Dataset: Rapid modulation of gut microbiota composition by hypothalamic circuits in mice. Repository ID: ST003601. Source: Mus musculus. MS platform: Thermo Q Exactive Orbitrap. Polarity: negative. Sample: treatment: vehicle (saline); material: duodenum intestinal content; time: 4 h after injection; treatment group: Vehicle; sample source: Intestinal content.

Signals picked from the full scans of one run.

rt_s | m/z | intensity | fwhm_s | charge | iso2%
293 | 133.0155 | 2.6e5 | 26 | - | -
293 | 570.3109 | 2.4e5 | 26 | 1 | -
293 | 96.0099 | 2.1e5 | 43 | - | -
293 | 245.1142 | 2.0e5 | 16 | - | -
293 | 207.0516 | 1.9e5 | 23 | - | -
293 | 144.9930 | 1.8e5 | 62 | - | -
293 | 237.0256 | 1.8e5 | 43 | - | -
293 | 183.0052 | 1.4e5 | 33 | - | -
293 | 305.0125 | 1.2e5 | 26 | - | -
293 | 164.8372 | 1.2e5 | 16 | - | -
293 | 161.0465 | 1.2e5 | 30 | - | -
293 | 167.0570 | 1.1e5 | 13 | - | -
293 | 189.0413 | 1.0e5 | 13 | - | -
293 | 236.0052 | 1.0e5 | 36 | - | -
293 | 166.0155 | 9.6e4 | 36 | - | -
293 | 243.9924 | 9.2e4 | 23 | - | -
293 | 145.0518 | 8.8e4 | 49 | - | -
293 | 208.9862 | 7.6e4 | 20 | - | -
293 | 501.2305 | 7.6e4 | 16 | - | -
293 | 80.9655 | 7.5e4 | 55 | - | -
293 | 100.0048 | 7.5e4 | 26 | - | -
293 | 187.8616 | 7.3e4 | 13 | - | -
293 | 483.2235 | 5.8e4 | 13 | - | -
293 | 221.0307 | 5.4e4 | 23 | - | -
293 | 417.1994 | 5.2e4 | 16 | - | -
293 | 359.1576 | 5.0e4 | 23 | - | -
293 | 210.0413 | 4.7e4 | 16 | - | -
293 | 136.0164 | 4.4e4 | 29 | - | -
293 | 84.9436 | 4.3e4 | 49 | - | -
293 | 92.0106 | 4.2e4 | 16 | - | -
293 | 391.2702 | 4.0e4 | 20 | - | -
293 | 205.0359 | 3.9e4 | 20 | - | -
293 | 188.0106 | 3.7e4 | 49 | - | -
293 | 116.9299 | 3.5e4 | 39 | - | -
293 | 163.9093 | 3.5e4 | 16 | - | -
293 | 164.9952 | 3.2e4 | 20 | - | -
293 | 94.9726 | 3.0e4 | 43 | - | -
293 | 168.0312 | 2.2e4 | 30 | - | -
297 | 421.1365 | 7.7e5 | 16 | 1 | -
297 | 134.8662 | 6.7e5 | 23 | - | -
